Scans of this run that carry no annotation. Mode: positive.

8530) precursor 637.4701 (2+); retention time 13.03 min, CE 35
[133.0861:100]; [173.4606:76]; [177.1124:49]; [221.1387:28]; [265.1647:15]; [199.1257:15]; [784.4898:14]; [117.0911:13]; [992.7459:12]; [341.3423:11]; [131.0706:11]; [155.0990:11]; [309.1916:10]; [243.1513:10]

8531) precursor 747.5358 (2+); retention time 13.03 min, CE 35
[133.0860:100]; [173.4570:61]; [177.1124:48]; [747.5392:20]; [341.3429:16]; [309.1911:14]; [1169.8484:11]; [221.1387:11]; [739.5228:11]; [173.4661:10]; [1168.8533:9]; [1301.9263:9]; [397.2457:9]; [134.0896:9]

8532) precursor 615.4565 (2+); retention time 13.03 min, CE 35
[133.0861:100]; [173.4604:52]; [177.1124:50]; [221.1389:34]; [199.1257:24]; [147.3539:20]; [147.3644:19]; [117.0910:16]; [992.7497:13]; [341.3435:11]; [147.3738:11]; [309.1914:11]; [134.0894:10]; [147.3442:10]

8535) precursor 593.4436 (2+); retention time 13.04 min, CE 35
[133.0860:100]; [177.1124:37]; [173.4642:33]; [173.4552:33]; [221.1387:25]; [1136.4735:10]; [117.0910:10]; [992.7514:9]; [458.7899:9]; [584.9279:9]; [341.3425:8]; [828.5222:7]; [585.4317:7]; [265.1652:7]

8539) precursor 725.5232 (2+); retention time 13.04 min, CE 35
[133.0860:100]; [173.4627:43]; [177.1124:41]; [221.1388:23]; [341.3422:19]; [173.4536:17]; [353.2186:12]; [385.3698:9]; [309.1904:9]; [1168.8546:9]; [916.5675:9]; [1212.8745:8]; [1257.9149:7]; [960.5951:7]

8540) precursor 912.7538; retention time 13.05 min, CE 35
[912.7443:100]; [277.2171:18]; [894.2480:17]; [487.4756:16]; [343.9640:16]; [436.7008:16]; [329.2091:15]; [333.1868:14]; [356.4363:14]; [108.9955:9]

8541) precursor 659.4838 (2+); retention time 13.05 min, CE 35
[133.0860:100]; [173.4635:61]; [177.1124:49]; [221.1387:38]; [173.4538:31]; [117.0911:16]; [341.3425:15]; [353.2189:13]; [767.4597:13]; [199.1255:12]; [828.5170:12]; [784.4927:10]; [175.0961:10]; [385.3707:10]

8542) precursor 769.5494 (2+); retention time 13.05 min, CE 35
[173.4602:100]; [133.0860:84]; [177.1123:34]; [221.1388:20]; [769.5472:14]; [1031.6091:10]; [385.3665:8]; [251.6651:8]; [341.3422:8]; [898.7205:7]; [248.2620:7]; [698.7328:7]; [146.0936:7]; [163.8577:7]

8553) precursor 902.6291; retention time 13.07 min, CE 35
[603.5359:100]; [601.5208:13]; [605.5511:11]; [95.0854:6]; [265.2531:4]; [121.1012:4]; [135.1168:4]; [577.5198:4]; [339.2907:4]; [109.1012:3]; [629.5512:3]; [133.0858:3]; [123.1168:2]; [93.0698:2]

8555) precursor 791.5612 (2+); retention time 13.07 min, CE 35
[133.0860:100]; [173.4632:71]; [177.1124:49]; [221.1389:39]; [173.4536:31]; [783.5486:24]; [199.1254:12]; [1124.8262:12]; [341.3421:12]; [283.1760:11]; [1004.6157:11]; [1293.6266:10]; [385.3688:10]; [397.2475:10]

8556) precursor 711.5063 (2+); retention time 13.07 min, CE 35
[133.0860:100]; [177.1124:53]; [173.4603:33]; [221.1385:29]; [711.5054:22]; [199.1258:16]; [313.3107:15]; [1004.6215:10]; [147.3602:10]; [855.5169:10]; [1229.8805:10]; [1140.8186:10]; [147.3511:9]; [283.1750:8]

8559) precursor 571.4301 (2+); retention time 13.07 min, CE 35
[133.0860:100]; [173.4603:65]; [177.1124:44]; [221.1386:24]; [199.1256:18]; [740.4693:10]; [563.4168:9]; [117.0913:9]; [428.2606:9]; [223.1541:8]; [438.5917:8]; [895.9493:8]; [948.7235:8]; [265.1643:7]

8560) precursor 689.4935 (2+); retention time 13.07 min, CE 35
[133.0861:100]; [177.1123:47]; [173.4642:41]; [173.4545:35]; [221.1387:32]; [313.3109:18]; [265.1654:12]; [681.4806:11]; [1097.7916:11]; [916.5677:11]; [131.0707:10]; [964.7031:10]; [199.1253:9]; [353.2206:8]

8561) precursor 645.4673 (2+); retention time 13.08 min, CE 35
[133.0860:100]; [173.4606:80]; [177.1124:56]; [221.1385:38]; [117.0910:19]; [313.3109:16]; [357.3367:14]; [637.4609:11]; [828.5212:11]; [964.7101:10]; [309.1919:10]; [1053.7689:10]; [908.0535:9]; [1097.8151:9]

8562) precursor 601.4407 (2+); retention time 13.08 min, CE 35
[133.0860:100]; [177.1125:59]; [173.4560:56]; [221.1387:31]; [173.4654:23]; [199.1255:16]; [353.2177:13]; [785.4915:13]; [313.3113:12]; [1052.7709:9]; [837.4885:9]; [472.2891:9]; [117.0910:9]; [828.5225:8]

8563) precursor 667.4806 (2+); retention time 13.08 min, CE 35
[133.0860:100]; [177.1124:51]; [173.4571:32]; [221.1386:28]; [147.3559:19]; [199.1253:16]; [313.3109:15]; [243.1516:12]; [872.5439:10]; [1052.7711:10]; [1004.6146:9]; [147.3655:9]; [353.2189:9]; [134.0894:9]

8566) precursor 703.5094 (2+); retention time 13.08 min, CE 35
[133.0860:100]; [173.4602:70]; [177.1123:49]; [221.1385:29]; [199.1254:18]; [341.3425:17]; [385.3687:14]; [1212.8674:14]; [353.2179:10]; [131.0705:10]; [916.5643:10]; [828.5164:9]; [1125.8292:8]; [283.1753:8]

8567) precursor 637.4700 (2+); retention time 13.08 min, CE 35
[133.0860:100]; [173.4552:40]; [177.1124:39]; [173.4649:28]; [221.1389:16]; [199.1254:10]; [265.1639:9]; [629.4581:9]; [309.1922:8]; [117.0912:8]; [341.3441:7]; [353.2176:6]; [493.9733:6]; [784.4914:6]

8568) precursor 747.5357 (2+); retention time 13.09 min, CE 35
[133.0860:100]; [173.4585:62]; [177.1124:49]; [221.1388:36]; [199.1255:18]; [353.2175:14]; [1168.8530:13]; [385.3695:12]; [1257.9080:11]; [1212.8733:11]; [251.6649:11]; [739.0139:10]; [341.3423:9]; [131.0706:9]

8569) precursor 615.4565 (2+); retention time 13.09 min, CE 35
[133.0860:100]; [173.4612:92]; [177.1122:43]; [221.1387:31]; [341.3427:16]; [199.1257:16]; [598.4642:14]; [117.0911:14]; [948.7251:14]; [992.7465:12]; [904.6939:11]; [992.3372:10]; [480.8021:9]; [679.4072:9]

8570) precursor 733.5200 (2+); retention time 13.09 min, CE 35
[133.0860:100]; [177.1124:66]; [221.1388:31]; [173.4552:25]; [173.4648:20]; [313.3105:19]; [147.3531:19]; [1096.7920:13]; [1004.6249:12]; [309.1911:12]; [147.3641:12]; [357.3375:11]; [251.6650:11]; [147.3432:11]

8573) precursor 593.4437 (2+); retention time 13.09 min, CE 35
[173.4603:100]; [133.0859:60]; [177.1122:38]; [849.3655:11]; [732.6903:11]; [221.1394:11]; [758.3760:9]; [1037.7719:9]; [341.3421:9]; [199.1262:8]; [667.7869:8]; [281.6177:8]; [724.4421:8]; [324.3198:8]

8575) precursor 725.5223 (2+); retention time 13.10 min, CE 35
[133.0860:100]; [173.4583:90]; [177.1123:41]; [221.1388:22]; [199.1258:17]; [341.3434:12]; [901.7404:11]; [960.5944:10]; [371.2297:10]; [265.1653:10]; [659.2894:9]; [243.1520:9]; [370.0937:8]; [642.7726:8]

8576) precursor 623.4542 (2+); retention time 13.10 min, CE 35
[133.0860:100]; [177.1123:59]; [173.4622:49]; [147.3587:30]; [221.1386:18]; [117.0913:16]; [740.4674:15]; [173.4527:13]; [313.3102:13]; [147.3686:12]; [147.3491:12]; [920.6948:11]; [199.1254:11]; [741.4650:10]

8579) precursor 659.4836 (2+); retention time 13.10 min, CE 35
[133.0860:100]; [173.4628:62]; [177.1124:59]; [221.1386:35]; [173.4538:22]; [199.1254:20]; [117.0911:16]; [341.3429:14]; [1124.8231:14]; [243.1517:13]; [642.4857:12]; [353.2178:11]; [651.4659:10]; [265.1651:10]

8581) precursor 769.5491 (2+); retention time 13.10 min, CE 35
[173.4605:100]; [133.0860:85]; [177.1124:24]; [769.5461:20]; [221.1391:15]; [199.1257:13]; [229.6518:11]; [1314.0105:10]; [353.2174:10]; [1212.8788:10]; [385.3710:10]; [811.4893:10]; [1130.7368:9]; [951.5850:8]

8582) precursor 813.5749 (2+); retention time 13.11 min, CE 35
[177.1123:100]; [173.4596:81]; [813.5754:41]; [147.3595:37]; [221.1389:29]; [385.3686:24]; [341.3431:22]; [1092.6771:22]; [309.1916:19]; [1268.7932:17]; [397.2447:16]; [147.3499:16]; [199.1257:16]; [1434.0023:16]

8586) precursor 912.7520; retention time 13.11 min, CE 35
[912.7459:100]; [613.4846:24]; [601.5192:24]; [205.0600:19]; [782.5425:19]; [239.9775:17]; [202.1245:17]; [172.1937:16]; [177.9636:15]

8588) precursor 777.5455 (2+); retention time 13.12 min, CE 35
[133.0860:100]; [177.1124:64]; [173.4610:50]; [221.1388:31]; [313.3109:26]; [147.3603:20]; [309.1920:17]; [1317.9230:15]; [1004.6301:12]; [265.1656:12]; [1229.8687:11]; [199.1252:11]; [147.3510:11]; [769.5280:11]

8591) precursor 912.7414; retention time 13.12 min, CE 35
[912.7471:100]; [658.6785:19]; [426.9709:19]; [844.0092:18]; [226.9510:15]; [147.8973:14]; [107.9458:12]; [95.9149:11]

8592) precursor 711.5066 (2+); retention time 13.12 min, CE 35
[133.0860:100]; [177.1123:58]; [173.4589:54]; [221.1387:21]; [199.1256:16]; [703.4946:15]; [313.3109:13]; [265.1648:11]; [357.3379:11]; [353.2188:9]; [1140.8181:9]; [309.1917:9]; [711.5048:8]; [229.6520:8]

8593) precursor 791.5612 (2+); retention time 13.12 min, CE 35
[133.0860:100]; [173.4611:61]; [177.1124:52]; [221.1388:29]; [341.3424:26]; [791.5639:16]; [199.1257:16]; [385.3692:13]; [783.5494:9]; [1092.6831:9]; [229.6515:8]; [397.2444:8]; [1344.9495:8]; [283.1759:8]

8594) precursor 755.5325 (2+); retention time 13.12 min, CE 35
[133.0860:100]; [177.1123:51]; [173.4550:25]; [173.4646:19]; [221.1387:18]; [755.5312:14]; [313.3108:11]; [199.1257:11]; [1141.8181:10]; [175.0965:8]; [357.3379:8]; [353.2176:8]; [243.1517:7]; [1316.9246:7]

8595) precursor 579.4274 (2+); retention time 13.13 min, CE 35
[133.0860:100]; [177.1124:45]; [221.1387:23]; [173.4557:18]; [199.1254:15]; [117.0911:12]; [450.2758:12]; [313.3112:11]; [147.3549:11]; [173.4651:10]; [723.4374:10]; [243.1518:10]; [353.2180:9]; [876.6633:8]

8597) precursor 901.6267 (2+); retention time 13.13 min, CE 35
[603.5356:100]; [173.4600:7]; [605.5502:5]; [601.5198:5]; [265.2529:3]; [339.2902:2]; [602.5225:2]; [604.5398:2]; [885.7933:1]; [577.5198:1]; [177.1124:1]

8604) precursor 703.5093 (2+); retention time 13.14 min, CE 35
[133.0860:100]; [173.4598:79]; [177.1124:57]; [221.1388:23]; [341.3430:9]; [309.1901:8]; [265.1660:8]; [131.0703:7]; [808.8420:7]; [353.2184:7]; [251.6654:7]; [899.5587:7]; [1168.8391:6]; [134.0894:6]

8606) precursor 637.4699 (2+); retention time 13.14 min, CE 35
[133.0860:100]; [173.4558:49]; [177.1123:48]; [221.1385:30]; [173.4653:22]; [117.0912:12]; [784.4918:11]; [353.2176:11]; [341.3428:11]; [1081.7964:10]; [385.3686:10]; [872.5421:10]; [131.0706:10]; [309.1920:9]

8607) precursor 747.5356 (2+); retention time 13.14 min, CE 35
[133.0860:100]; [177.1124:48]; [173.4580:28]; [221.1387:22]; [199.1258:15]; [385.3689:14]; [747.5396:13]; [309.1913:13]; [341.3429:13]; [147.3558:13]; [134.0896:10]; [739.5236:10]; [397.2450:9]; [1004.6208:9]

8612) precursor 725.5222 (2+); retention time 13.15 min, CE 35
[133.0860:100]; [177.1123:68]; [173.4633:49]; [221.1387:30]; [173.4539:22]; [199.1254:19]; [341.3413:15]; [265.1646:15]; [161.1172:13]; [725.5206:12]; [717.5121:12]; [175.0967:12]; [1036.7711:12]; [243.1526:11]

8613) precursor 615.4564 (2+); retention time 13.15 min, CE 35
[133.0859:100]; [177.1123:57]; [173.4566:56]; [221.1385:32]; [199.1256:18]; [173.4657:17]; [117.0909:17]; [767.4656:16]; [229.6523:15]; [341.3424:15]; [283.1762:12]; [175.0967:11]; [265.1645:11]; [607.4459:10]

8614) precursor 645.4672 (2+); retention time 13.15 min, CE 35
[133.0860:100]; [177.1123:55]; [173.4569:32]; [221.1386:26]; [243.1520:16]; [117.0911:16]; [147.3548:16]; [147.3643:11]; [313.3109:11]; [173.4658:11]; [1052.7679:10]; [178.1155:9]; [357.3372:9]; [283.1765:9]

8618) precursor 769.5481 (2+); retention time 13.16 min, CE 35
[133.0860:100]; [173.4587:86]; [177.1123:56]; [769.5453:28]; [221.1388:25]; [761.5343:21]; [341.3421:20]; [960.5953:13]; [1212.8784:12]; [265.1653:12]; [1125.8374:12]; [385.3694:12]; [1300.9147:11]; [921.9092:9]

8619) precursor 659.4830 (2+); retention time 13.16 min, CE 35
[133.0860:100]; [173.4575:72]; [177.1123:49]; [221.1388:28]; [117.0911:17]; [175.0965:15]; [385.3691:15]; [341.3427:14]; [916.5684:11]; [243.1527:10]; [463.7041:10]; [872.5483:10]; [397.2434:9]; [1080.8022:9]

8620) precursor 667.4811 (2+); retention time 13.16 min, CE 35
[133.0860:100]; [177.1124:37]; [173.4553:34]; [173.4648:25]; [221.1386:24]; [313.3104:13]; [353.2183:12]; [243.1512:10]; [1053.7695:8]; [357.3378:8]; [811.4926:8]; [229.6517:8]; [916.5735:8]; [873.5438:7]

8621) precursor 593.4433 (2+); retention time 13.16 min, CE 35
[133.0860:100]; [173.4595:53]; [177.1123:44]; [147.3605:24]; [221.1383:21]; [147.3503:16]; [147.3698:14]; [341.3433:13]; [904.6940:11]; [450.2751:11]; [992.7429:11]; [199.1250:10]; [147.3406:10]; [723.4418:10]

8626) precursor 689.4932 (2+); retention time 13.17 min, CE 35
[133.0860:100]; [173.4644:40]; [173.4546:39]; [177.1123:35]; [221.1387:27]; [155.0991:12]; [313.3102:10]; [309.1916:8]; [872.5452:8]; [357.3387:7]; [1097.8022:7]; [265.1646:7]; [444.6813:7]; [904.9519:7]

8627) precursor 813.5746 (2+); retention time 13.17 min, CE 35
[177.1122:100]; [173.4577:82]; [221.1387:58]; [813.5720:45]; [341.3427:42]; [147.3594:40]; [385.3698:30]; [147.3487:25]; [1048.6482:24]; [175.0970:20]; [1257.9064:18]; [265.1644:18]; [173.4670:17]; [1136.6956:16]

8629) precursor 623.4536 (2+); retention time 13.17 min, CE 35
[133.0860:100]; [177.1123:55]; [173.4632:52]; [221.1387:29]; [199.1258:21]; [173.4536:19]; [357.3372:14]; [313.3107:13]; [117.0912:12]; [265.1649:12]; [740.4648:11]; [397.2446:10]; [283.1759:9]; [1052.7661:9]

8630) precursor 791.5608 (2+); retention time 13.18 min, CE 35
[133.0859:100]; [173.4631:79]; [177.1124:58]; [221.1387:32]; [173.4531:29]; [791.5703:23]; [341.3421:22]; [1213.8748:14]; [199.1253:14]; [265.1651:14]; [1256.8990:13]; [1124.8245:12]; [342.3444:11]; [1435.6599:11]

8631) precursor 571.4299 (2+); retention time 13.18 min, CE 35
[133.0860:100]; [173.4617:60]; [177.1123:49]; [221.1389:31]; [173.4525:15]; [265.1656:15]; [679.4146:15]; [199.1251:15]; [243.1519:14]; [309.1913:13]; [591.3639:13]; [428.2625:13]; [117.0909:12]; [904.7044:11]

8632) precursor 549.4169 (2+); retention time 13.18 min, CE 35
[133.0860:100]; [173.4601:80]; [177.1123:63]; [221.1385:39]; [406.2494:20]; [635.3865:17]; [117.0910:13]; [341.3417:12]; [591.3591:11]; [547.3334:11]; [199.1265:11]; [723.4367:10]; [353.2177:10]; [221.6402:9]

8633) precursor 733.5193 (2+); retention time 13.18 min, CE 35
[133.0860:100]; [177.1123:55]; [173.4557:38]; [221.1387:30]; [353.2177:22]; [173.4653:19]; [313.3113:15]; [199.1255:15]; [309.1918:14]; [725.0047:13]; [357.3381:13]; [725.5050:12]; [1184.8516:12]; [341.7779:12]

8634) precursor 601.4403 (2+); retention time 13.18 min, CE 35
[133.0860:100]; [177.1124:58]; [221.1388:30]; [173.4570:29]; [199.1254:18]; [313.3111:15]; [147.3518:13]; [229.6514:10]; [147.3617:10]; [416.2571:10]; [309.1920:10]; [964.7108:10]; [265.1647:9]; [353.2184:9]

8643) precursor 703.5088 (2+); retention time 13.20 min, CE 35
[133.0860:100]; [173.4557:60]; [177.1123:38]; [173.4653:31]; [221.1387:30]; [353.2173:17]; [385.3692:17]; [199.1257:13]; [1036.7744:13]; [993.7530:13]; [341.3434:11]; [854.7610:11]; [382.2816:11]; [811.4822:11]

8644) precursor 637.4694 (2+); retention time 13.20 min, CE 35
[133.0860:100]; [173.4617:98]; [177.1123:55]; [221.1385:30]; [265.1656:13]; [385.3669:13]; [341.3420:12]; [117.0911:11]; [872.5377:10]; [918.5529:10]; [1037.7657:10]; [916.5740:10]; [856.6729:9]; [176.0457:9]

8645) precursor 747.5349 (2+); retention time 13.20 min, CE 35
[133.0859:100]; [173.4578:74]; [177.1123:45]; [221.1387:25]; [747.5381:24]; [341.3425:23]; [385.3687:17]; [739.5223:14]; [1004.6328:13]; [1257.9077:13]; [229.6519:12]; [353.2172:11]; [131.0702:11]; [199.1256:11]

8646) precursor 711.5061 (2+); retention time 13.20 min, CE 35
[133.0860:100]; [177.1124:70]; [173.4579:52]; [221.1386:36]; [147.3534:17]; [1140.8235:16]; [313.3102:15]; [147.3636:14]; [357.3381:14]; [1052.7690:14]; [353.2165:13]; [1141.8186:13]; [229.6516:13]; [1184.8495:12]

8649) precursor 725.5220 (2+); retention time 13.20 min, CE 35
[133.0861:100]; [173.4630:58]; [177.1124:54]; [221.1386:28]; [173.4531:20]; [341.3426:16]; [353.2185:15]; [385.3703:14]; [229.6522:13]; [916.5699:13]; [725.5229:11]; [175.0970:11]; [717.0087:11]; [199.1259:11]

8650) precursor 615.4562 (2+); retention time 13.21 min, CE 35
[133.0860:100]; [173.4585:75]; [177.1124:55]; [221.1387:37]; [341.3424:19]; [243.1514:16]; [607.4453:15]; [117.0912:14]; [992.7399:13]; [199.1257:11]; [353.2186:11]; [397.2444:11]; [175.0969:11]; [265.1648:11]

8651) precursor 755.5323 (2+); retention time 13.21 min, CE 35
[133.0860:100]; [173.4585:66]; [177.1123:55]; [755.5312:22]; [313.3107:19]; [221.1386:18]; [199.1254:15]; [747.0176:11]; [357.3383:11]; [747.5224:11]; [131.0706:10]; [229.6521:10]; [1184.8517:10]; [309.1906:9]

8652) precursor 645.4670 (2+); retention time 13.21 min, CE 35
[133.0860:100]; [177.1123:46]; [173.4598:35]; [221.1389:18]; [117.0910:16]; [147.3577:15]; [199.1258:14]; [1096.7876:13]; [243.1519:12]; [313.3100:11]; [353.2181:10]; [147.3471:10]; [828.5156:9]; [147.3662:8]

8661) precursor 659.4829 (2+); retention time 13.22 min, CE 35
[133.0860:100]; [173.4633:61]; [177.1124:51]; [173.4538:29]; [221.1386:25]; [117.0909:17]; [341.3427:12]; [199.1257:12]; [751.6213:10]; [265.1660:10]; [740.4643:10]; [131.0704:9]; [611.0884:9]; [1080.8589:9]

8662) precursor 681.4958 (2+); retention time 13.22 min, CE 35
[133.0860:100]; [173.4553:63]; [173.4648:42]; [177.1122:33]; [221.1388:20]; [353.2197:14]; [341.3422:13]; [664.4561:13]; [1080.8063:11]; [199.1254:11]; [1134.8278:10]; [1081.7959:10]; [1214.5552:10]; [855.5087:9]

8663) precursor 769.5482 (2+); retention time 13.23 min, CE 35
[133.0860:100]; [173.4556:75]; [177.1123:66]; [173.4652:41]; [221.1386:25]; [769.5508:25]; [199.1258:21]; [341.3423:13]; [1168.8458:12]; [400.9870:12]; [693.5350:11]; [617.3006:11]; [232.1478:11]; [397.4774:10]

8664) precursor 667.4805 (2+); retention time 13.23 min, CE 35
[133.0860:100]; [177.1124:50]; [173.4635:27]; [147.3561:23]; [173.4542:17]; [221.1392:16]; [199.1253:13]; [147.3665:12]; [131.0703:11]; [147.3752:10]; [1052.7817:10]; [960.5924:9]; [353.2200:8]; [1188.3655:8]

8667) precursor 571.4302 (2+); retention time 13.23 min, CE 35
[133.0861:100]; [177.1123:49]; [221.1391:39]; [173.4550:31]; [173.4643:27]; [199.1256:23]; [371.2287:15]; [554.4348:14]; [309.1906:12]; [696.4374:12]; [428.2624:12]; [591.3599:11]; [635.3859:10]; [341.3430:10]

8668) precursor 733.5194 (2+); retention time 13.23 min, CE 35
[173.4610:100]; [133.0860:73]; [221.1387:29]; [177.1124:22]; [199.1255:11]; [1124.1682:9]; [313.3112:9]; [353.2189:9]; [1005.6162:9]; [1044.9716:9]; [872.5527:9]; [827.3513:8]; [134.0893:8]; [725.5117:8]

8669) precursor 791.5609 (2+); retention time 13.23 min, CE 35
[133.0860:100]; [177.1124:50]; [173.4553:38]; [221.1387:29]; [173.4649:27]; [341.3422:16]; [199.1253:14]; [783.5500:10]; [175.0971:9]; [431.9850:7]; [1078.2596:7]; [405.9892:7]; [1248.1113:7]; [397.2459:7]

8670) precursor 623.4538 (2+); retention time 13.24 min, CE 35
[133.0860:100]; [173.4625:61]; [177.1124:51]; [221.1387:32]; [199.1257:18]; [313.3103:16]; [117.0911:15]; [173.4533:14]; [243.1519:13]; [811.4896:12]; [615.4420:12]; [828.5198:11]; [1008.7401:11]; [309.1921:9]

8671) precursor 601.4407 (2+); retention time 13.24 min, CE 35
[133.0860:100]; [177.1123:56]; [173.4632:47]; [221.1388:36]; [147.3644:27]; [199.1255:26]; [147.3540:26]; [173.4538:25]; [313.3105:20]; [117.0910:15]; [147.3436:13]; [593.4265:13]; [147.3730:12]; [1008.7560:12]

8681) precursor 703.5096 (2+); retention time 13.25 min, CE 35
[133.0860:100]; [177.1124:53]; [173.4638:42]; [173.4543:29]; [221.1385:22]; [703.5095:13]; [397.2445:10]; [199.1256:10]; [309.1913:9]; [134.0891:9]; [784.4920:8]; [385.3692:8]; [353.2168:7]; [341.3416:7]

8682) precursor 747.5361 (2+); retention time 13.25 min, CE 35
[133.0860:100]; [177.1124:49]; [173.4634:34]; [221.1387:24]; [173.4539:16]; [385.3697:16]; [341.3427:15]; [199.1254:12]; [747.5414:12]; [916.5646:8]; [1256.9021:8]; [960.5987:8]; [265.1647:8]; [134.0896:7]

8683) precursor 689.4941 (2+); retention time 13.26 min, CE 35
[133.0860:100]; [177.1123:45]; [173.4629:43]; [221.1388:27]; [147.3589:26]; [357.3375:17]; [173.4537:14]; [147.3481:13]; [680.9815:12]; [147.3695:12]; [147.3389:11]; [1376.9327:10]; [134.0896:10]; [1008.7460:9]

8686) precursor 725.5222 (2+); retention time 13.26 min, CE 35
[133.0861:100]; [173.4572:93]; [177.1123:46]; [221.1386:34]; [341.3426:16]; [173.4666:16]; [265.1654:15]; [717.5131:14]; [1004.6165:14]; [725.5215:12]; [199.1256:12]; [824.0754:11]; [353.2195:11]; [283.1764:11]

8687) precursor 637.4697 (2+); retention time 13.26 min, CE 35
[133.0861:100]; [177.1124:51]; [173.4643:37]; [173.4546:36]; [221.1389:19]; [199.1258:16]; [117.0910:14]; [872.5430:14]; [341.3427:13]; [385.3679:12]; [309.1920:11]; [828.5154:10]; [916.5760:10]; [1081.8014:10]

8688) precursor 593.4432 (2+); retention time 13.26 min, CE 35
[133.0860:100]; [177.1124:55]; [173.4638:51]; [173.4542:33]; [221.1387:33]; [341.3415:17]; [117.0910:13]; [723.4414:13]; [992.7526:12]; [385.3699:12]; [696.4376:12]; [131.0704:11]; [459.2911:11]; [725.8973:9]

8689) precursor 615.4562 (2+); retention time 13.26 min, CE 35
[133.0861:100]; [173.4612:84]; [177.1125:45]; [221.1386:17]; [117.0912:14]; [309.1911:8]; [251.6646:8]; [1036.7736:8]; [472.2891:7]; [175.0969:7]; [131.0705:7]; [283.1758:7]; [1152.2106:7]; [195.1391:6]

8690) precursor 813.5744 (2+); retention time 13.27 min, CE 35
[173.4558:100]; [147.3577:70]; [177.1126:60]; [173.4654:49]; [813.5741:49]; [309.1907:42]; [147.3685:37]; [353.2201:33]; [341.3439:30]; [805.0590:29]; [147.3769:28]; [221.1389:28]; [147.3477:27]; [726.8718:27]

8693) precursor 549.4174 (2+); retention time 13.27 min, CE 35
[133.0861:100]; [173.4623:75]; [177.1124:35]; [221.1386:29]; [173.4536:16]; [406.2499:14]; [243.1517:12]; [117.0913:11]; [547.3348:9]; [767.4689:9]; [635.3895:9]; [369.7102:9]; [341.3428:9]; [385.4870:9]

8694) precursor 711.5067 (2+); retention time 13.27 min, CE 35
[133.0861:100]; [177.1124:39]; [173.4626:38]; [221.1387:31]; [313.3111:16]; [711.5051:14]; [173.4531:12]; [916.5630:11]; [175.0967:11]; [199.1260:11]; [131.0704:11]; [357.3376:9]; [265.1647:9]; [397.2443:9]

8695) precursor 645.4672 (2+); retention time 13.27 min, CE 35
[133.0861:100]; [177.1123:48]; [173.4635:28]; [147.3605:22]; [221.1386:21]; [173.4540:18]; [117.0910:17]; [199.1260:17]; [313.3116:15]; [243.1517:14]; [147.3504:13]; [784.4869:13]; [147.3405:12]; [131.0703:11]

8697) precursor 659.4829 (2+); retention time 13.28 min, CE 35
[133.0861:100]; [173.4599:89]; [177.1124:47]; [221.1388:33]; [117.0910:23]; [199.1258:21]; [341.3429:14]; [385.3704:14]; [309.1920:13]; [828.5148:12]; [650.9718:12]; [917.5706:10]; [872.5417:10]; [1036.7693:9]

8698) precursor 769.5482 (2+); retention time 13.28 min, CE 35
[133.0861:100]; [177.1124:51]; [173.4632:39]; [221.1388:32]; [769.5479:22]; [173.4534:17]; [385.3694:15]; [199.1259:14]; [341.3424:12]; [761.0348:11]; [309.1917:11]; [243.1523:11]; [761.5404:10]; [131.0702:10]

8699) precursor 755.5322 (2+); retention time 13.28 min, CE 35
[133.0861:100]; [173.4621:68]; [177.1125:43]; [221.1387:24]; [755.5314:21]; [313.3104:14]; [265.1652:12]; [131.0703:12]; [1004.6170:10]; [353.2186:10]; [357.3366:10]; [1489.8665:10]; [1273.8983:10]; [175.0970:10]

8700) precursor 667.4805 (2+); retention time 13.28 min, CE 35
[133.0860:100]; [173.4582:97]; [177.1124:40]; [221.1388:26]; [313.3101:14]; [199.1255:12]; [1052.7655:12]; [265.1654:12]; [659.4684:11]; [124.0807:10]; [283.1753:10]; [1096.7932:9]; [767.4653:9]; [252.4189:8]

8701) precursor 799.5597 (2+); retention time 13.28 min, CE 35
[133.0860:100]; [177.1123:32]; [221.1386:26]; [173.4640:22]; [173.4544:22]; [147.3614:22]; [313.3115:18]; [799.5618:17]; [147.3505:14]; [199.1259:12]; [309.1923:10]; [147.3401:10]; [1360.9446:9]; [1476.8507:9]

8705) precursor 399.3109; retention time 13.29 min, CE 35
[399.3096:100]; [296.2948:13]; [129.0549:12]; [111.0443:7]; [236.1871:6]; [217.1846:6]; [85.1014:6]; [71.0856:6]; [116.8377:5]; [140.1075:5]; [158.0707:5]

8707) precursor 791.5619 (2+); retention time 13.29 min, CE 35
[133.0861:100]; [177.1123:47]; [173.4569:29]; [221.1388:22]; [341.3425:17]; [147.3544:15]; [385.3690:14]; [791.5714:13]; [783.5480:12]; [199.1252:10]; [1345.9535:9]; [147.3652:9]; [1169.8478:9]; [1301.9327:9]

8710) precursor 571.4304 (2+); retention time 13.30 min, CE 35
[133.0860:100]; [177.1124:50]; [173.4641:33]; [221.1386:31]; [173.4549:29]; [199.1254:27]; [428.2625:19]; [341.3427:15]; [117.0910:13]; [696.4413:10]; [283.1756:10]; [547.3349:10]; [608.3860:10]; [636.3873:10]

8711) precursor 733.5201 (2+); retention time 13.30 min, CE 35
[133.0861:100]; [177.1125:48]; [173.4574:41]; [221.1389:27]; [353.2184:16]; [313.3110:15]; [199.1254:12]; [1140.8220:10]; [173.4667:9]; [131.0706:7]; [357.3385:7]; [265.1659:7]; [725.5076:7]; [155.0992:7]

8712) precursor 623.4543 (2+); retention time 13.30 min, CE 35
[133.0861:100]; [173.4600:58]; [177.1124:55]; [221.1388:24]; [117.0910:16]; [313.3102:12]; [357.3371:10]; [199.1258:10]; [828.5172:10]; [283.1756:10]; [872.5401:10]; [1008.7437:10]; [494.3028:9]; [965.7213:9]

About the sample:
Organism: Homo sapiens
MS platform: Obitrap ID-X Tribrid
Study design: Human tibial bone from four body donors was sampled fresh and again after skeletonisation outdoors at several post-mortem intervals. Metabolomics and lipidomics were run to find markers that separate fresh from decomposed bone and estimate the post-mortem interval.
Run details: decomposition stage: Fresh; time: 2-10 days (fresh, pre-placement); method: reversed-phase C18, positive ESI, lipidomics; material: tibial bone; clinical group: deceased body donor
Dataset: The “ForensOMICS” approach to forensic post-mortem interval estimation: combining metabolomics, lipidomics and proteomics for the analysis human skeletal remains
